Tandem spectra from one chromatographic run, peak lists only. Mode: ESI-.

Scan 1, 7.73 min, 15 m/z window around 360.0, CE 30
       mz Rel. Int.
    57.03        47
    87.01        44
    96.96        33
   130.98        26
   132.98        43
   146.96       100
   160.98        28
   174.95        57
   180.96        41
   194.98        37
   209.00        33
   220.93        71
   234.94        50
   236.91        29
   238.94        33
   248.92        32
   264.90        35
   266.93        55
   296.95        38
   310.92        43
   326.90        30
   338.95        26

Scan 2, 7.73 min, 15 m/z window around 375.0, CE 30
       mz Rel. Int.
    57.03        27
    87.01        25
    97.06        18
   118.97        16
   130.98        14
   132.98        13
   146.96       100
   174.96        59
   196.94        20
   210.07        20
   220.93        31
   236.91        54
   252.90        13
   264.90        63
   266.93        21
   280.90        17
   294.91        13
   310.92        13
   311.17        23
   324.94        18
   326.90        25
   373.18        18

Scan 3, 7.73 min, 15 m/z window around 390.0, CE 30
       mz Rel. Int.
    57.03        41
    59.01        28
    83.05        33
    87.01        61
    97.06        34
   102.99        37
   118.97        26
   130.98        55
   132.98        42
   146.96        73
   160.98        33
   174.96        45
   220.93        35
   232.98        29
   234.95        32
   236.91        60
   264.90       100
   282.91        25
   302.91        27
   308.89        27
   326.90        27
   340.92        27

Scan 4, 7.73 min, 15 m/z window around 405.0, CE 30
       mz Rel. Int.
    57.03        25
    76.97        43
    87.01        29
    94.98        18
    95.05        14
   102.99        16
   118.96        18
   130.98        38
   132.98        20
   146.96       100
   158.98        18
   160.98        21
   174.96        61
   220.93        19
   236.91        14
   248.92        19
   274.96        16
   371.24        14
   387.27        44
   388.28        17
   389.25        44
   405.29        68

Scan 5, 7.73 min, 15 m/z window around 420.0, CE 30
       mz Rel. Int.
    76.97         9
    83.05        10
    90.98         8
    94.98         6
   108.99        34
   130.98         8
   132.98         8
   134.99        10
   146.96        41
   160.98         8
   165.00        14
   174.95        35
   276.92         8
   371.24        20
   387.28        85
   388.28        30
   389.25        37
   390.26         9
   403.27        13
   405.28         7
   419.30       100
   420.30        32

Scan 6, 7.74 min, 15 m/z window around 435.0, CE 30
       mz Rel. Int.
    57.03        27
    59.01        14
    87.01        23
    91.75        10
    97.06        19
   146.96        85
   174.95       100
   220.93        14
   264.90        23
   266.93        14
   294.90        12
   304.91        14
   311.17        16
   325.18        14
   326.90        10
   338.88        10
   340.90        12
   350.88        15
   366.88        11
   403.27        30
   433.32        19
   435.30        22

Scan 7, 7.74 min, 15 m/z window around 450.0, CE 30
       mz Rel. Int.
    57.03       100
    59.01        58
    87.01        83
    94.98        46
    97.06        39
    99.04        42
   146.96        41
   174.96        70
   187.52        29
   234.94        42
   236.00        37
   236.91        37
   264.90        67
   310.88        37
   354.87        38
   356.88        27
   382.86        49
   389.25        85
   390.26        49
   405.28        50
   407.26        40
   447.33        31

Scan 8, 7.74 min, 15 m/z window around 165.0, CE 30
       mz Rel. Int.
    68.99       100
    86.99         2
   102.99        22
   103.99         3
   104.99         9
   118.96        15
   130.98        26
   131.98         4
   132.98        19
   146.96         6
   154.95         5

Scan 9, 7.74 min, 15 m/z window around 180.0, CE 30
       mz Rel. Int.
    90.97         2
   108.99         2
   118.96        61
   146.96       100
   147.96         3
   150.95         3
   154.95        12
   168.96        11
   174.95         6

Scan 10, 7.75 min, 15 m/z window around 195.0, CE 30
       mz Rel. Int.
    61.99         4
    76.97         3
   108.99         3
   123.01         2
   132.98         2
   150.94         5
   152.97         2
   154.95        23
   155.95         3
   156.94         2
   168.96       100
   169.96        11
   170.96         2
   178.93         4
   182.98        21
   183.98         3
   186.97        11

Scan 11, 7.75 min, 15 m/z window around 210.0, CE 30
       mz Rel. Int.
   118.96         4
   132.98         5
   134.96         6
   138.95         4
   144.01        19
   152.97        10
   162.95         6
   168.96        75
   169.96         8
   170.96         8
   180.96        49
   181.97         9
   182.98       100
   183.98        12
   184.97         8
   186.97         5
   196.99         8
   197.99        19
   200.99        10
   204.03        28
   205.03         5
   207.01         9

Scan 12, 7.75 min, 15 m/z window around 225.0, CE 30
       mz Rel. Int.
   118.96        13
   130.98        10
   132.98        15
   134.96         7
   146.96        12
   148.98        16
   152.97        23
   162.95         8
   166.99        46
   167.99         9
   176.97         9
   178.93        14
   180.96        76
   181.97        13
   182.96        16
   194.98       100
   195.98        17
   196.94        42
   196.98        17
   196.99        68
   197.99         8
   222.98        11

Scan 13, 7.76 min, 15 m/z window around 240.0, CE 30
       mz Rel. Int.
    87.01        18
    89.01         6
   102.99        14
   109.00         7
   118.96         8
   130.98         8
   132.98        16
   146.96        36
   150.94         9
   150.99        24
   168.95        13
   174.96        27
   178.93        24
   181.00        22
   182.96        10
   183.00         7
   192.95         8
   196.94       100
   209.00        39
   210.00         6
   210.96        51
   238.95        14

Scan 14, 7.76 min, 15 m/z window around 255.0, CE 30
       mz Rel. Int.
    87.01         4
    89.01         6
   102.99        19
   104.99         6
   117.00        12
   118.96         5
   119.00         4
   120.95         6
   130.98        23
   132.98        14
   146.96         6
   158.98         4
   160.98         5
   188.97         5
   220.93         4
   224.97         8
   230.98         3
   232.94         3
   253.05        32
   254.05         6
   255.20         5
   255.23       100

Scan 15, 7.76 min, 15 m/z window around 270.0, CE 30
       mz Rel. Int.
    87.01         8
    96.96        41
   102.99        39
   104.99        16
   117.00        16
   118.96        38
   130.98        66
   132.98        78
   146.96       100
   158.98        28
   160.98        28
   174.95        44
   192.93        11
   206.95        16
   210.90        11
   220.93        34
   224.92        10
   234.94         9
   246.96        10
   248.92        20
   252.04         9
   265.15        26

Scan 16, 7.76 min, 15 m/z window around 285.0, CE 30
       mz Rel. Int.
    96.96         4
   102.99         8
   118.96        20
   130.98        30
   132.98        30
   146.96       100
   158.98        15
   160.98        15
   174.95        61
   180.96         4
   194.98         4
   220.93         9
   224.92         3
   234.94         4
   238.94         4
   248.92         7
   252.98         4
   276.92         9
   281.25         4
   283.06         3
   283.26        92
   284.27        19

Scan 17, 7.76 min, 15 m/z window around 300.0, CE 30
       mz Rel. Int.
    87.01         3
    96.96         3
   108.02         2
   118.96        16
   132.98         3
   136.93         2
   146.96       100
   147.96         2
   174.95        78
   175.96         3
   180.96         4
   183.01         7
   192.93         2
   206.95         2
   220.93        11
   238.94         7
   248.92         3
   266.93         7
   282.93         3
   296.94         5
   297.15        16
   297.24         2

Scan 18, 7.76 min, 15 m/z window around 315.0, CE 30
       mz Rel. Int.
    57.03         7
    87.01         7
    96.96         6
    99.04         5
   132.98         7
   146.96         9
   174.95         5
   183.01        56
   184.02         9
   196.94         5
   208.91         4
   220.93         6
   222.93         5
   234.94         5
   236.91        15
   256.96         4
   264.90        12
   294.91         5
   311.17       100
   311.29         9
   312.17        23
   313.17         8

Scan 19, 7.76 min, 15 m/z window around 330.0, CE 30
       mz Rel. Int.
    57.03         5
    59.01         3
    68.99        15
    87.01         8
    89.04         4
    96.96         3
   132.98         6
   166.99         7
   183.01        49
   184.02         6
   220.93         5
   236.91         8
   250.92         3
   254.92         3
   311.28        11
   312.28         4
   325.18        81
   325.31         8
   326.19        15
   327.31       100
   328.31        29
   329.32         3

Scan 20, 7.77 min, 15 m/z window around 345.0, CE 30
       mz Rel. Int.
    57.03        12
    87.01        14
    96.96         9
   132.98        17
   146.96        16
   180.96        15
   183.01        71
   184.01         9
   220.93        18
   236.91        12
   238.94        10
   248.92        13
   264.90        11
   266.93        19
   282.93         8
   296.94        10
   310.92        19
   314.98        10
   324.94        12
   339.20       100
   340.20        29
   343.30         9

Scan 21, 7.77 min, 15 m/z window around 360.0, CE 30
       mz Rel. Int.
    57.03        50
    59.01        30
    87.01        44
   132.98        48
   146.96       100
   160.98        36
   174.96        53
   180.97        44
   181.00        34
   194.98        47
   209.00        48
   220.93        96
   234.94        57
   236.91        50
   238.94        48
   248.92        32
   266.93        61
   296.94        56
   310.92        76
   310.96        37
   324.94        46
   338.95        46

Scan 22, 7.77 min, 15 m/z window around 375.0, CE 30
       mz Rel. Int.
    57.03        34
    87.01        33
    91.76        16
    97.06        24
   118.97        18
   130.98        16
   132.98        16
   146.96       100
   174.96        75
   180.97        14
   196.94        19
   210.07        46
   210.96        17
   220.93        31
   236.90        59
   264.90        73
   266.93        22
   280.90        26
   308.89        14
   324.94        18
   326.90        34
   340.92        15

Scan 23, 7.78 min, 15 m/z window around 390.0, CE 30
       mz Rel. Int.
    57.03        71
    83.05        31
    87.01        64
    97.06        38
   102.99        39
   117.00        23
   118.97        35
   130.98        40
   132.98        55
   146.96        93
   160.98        31
   174.95        67
   220.93        29
   232.95        33
   234.94        41
   236.91        55
   246.96        21
   264.90       100
   280.89        25
   325.18        32
   326.90        38
   385.19        24

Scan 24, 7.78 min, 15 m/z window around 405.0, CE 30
       mz Rel. Int.
    57.03        22
    76.97        59
    87.01        28
    94.98        19
    97.06        18
   102.99        14
   118.96        15
   130.98        36
   132.98        37
   146.96       100
   158.98        17
   160.98        17
   174.95        72
   220.93        25
   248.92        33
   274.96        14
   371.24        14
   387.27        42
   388.28        19
   389.25        47
   390.26        15
   405.29        80

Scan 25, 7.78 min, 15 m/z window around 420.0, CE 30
       mz Rel. Int.
    57.03         6
    60.97         7
    83.05         8
    87.01         7
    90.98         7
   108.99        32
   118.96         6
   132.98         8
   134.99        12
   146.96        43
   160.98         6
   165.00        14
   174.96        40
   276.92         9
   371.24        13
   387.28        69
   388.28        22
   389.25        28
   390.26        11
   403.27         6
   419.30       100
   420.30        30

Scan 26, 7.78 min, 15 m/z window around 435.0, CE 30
       mz Rel. Int.
    57.03        16
    59.01        15
    87.01        17
    97.06        15
   108.99         8
   113.06        11
   118.96        11
   132.98         8
   146.96       100
   174.96        68
   220.93        11
   238.94         8
   264.90        23
   280.89         8
   294.90         8
   304.91         9
   326.90         8
   340.92         9
   403.27        21
   433.32        23
   434.32         8
   435.30        17

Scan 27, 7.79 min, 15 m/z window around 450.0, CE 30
       mz Rel. Int.
    57.03        74
    59.01        37
    76.97        30
    87.01        68
    97.06        46
   113.06        38
   118.96        26
   146.96        57
   234.95        30
   236.91        44
   264.90        78
   278.92        28
   310.87        57
   328.89        27
   338.87        40
   382.86        60
   387.28        30
   389.26       100
   390.25        43
   405.29        42
   407.27        39
   410.86        26

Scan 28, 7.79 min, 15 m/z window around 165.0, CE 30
       mz Rel. Int.
    68.99       100
    86.99         2
   102.99        24
   103.99         3
   104.99         9
   118.96        13
   130.98        27
   131.98         4
   132.98        19
   136.93         3
   146.96         6
   154.95         5

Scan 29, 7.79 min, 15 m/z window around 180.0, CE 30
       mz Rel. Int.
    90.97         2
   118.96        58
   146.96       100
   147.96         3
   150.95         3
   154.95        12
   168.96        11
   174.95         5

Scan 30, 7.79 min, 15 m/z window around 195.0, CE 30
       mz Rel. Int.
    61.99         4
    76.97         3
    87.01         2
   108.99         4
   123.01         2
   132.98         3
   150.94         4
   150.99         2
   152.97         2
   154.95        25
   155.95         4
   168.96       100
   169.96        12
   170.96         2
   178.93         5
   182.98        19
   183.98         2
   186.97        11

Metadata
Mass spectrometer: Thermo Q Exactive Orbitrap
Preparation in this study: His6-tagged bait purified on Ni-NTA magnetic beads, size-exclusion cleanup, ligands released in 80% methanol; C18 reversed-phase LC, Q Exactive Orbitrap, positive and negative full MS 50-1000 m/z at 70,000 resolution.
Run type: standard
Method: negative ion mode, C18 reversed phase
Material: small molecule standard mixes
Sample: sample source: standards (STD); pulldowngroup: standards
Data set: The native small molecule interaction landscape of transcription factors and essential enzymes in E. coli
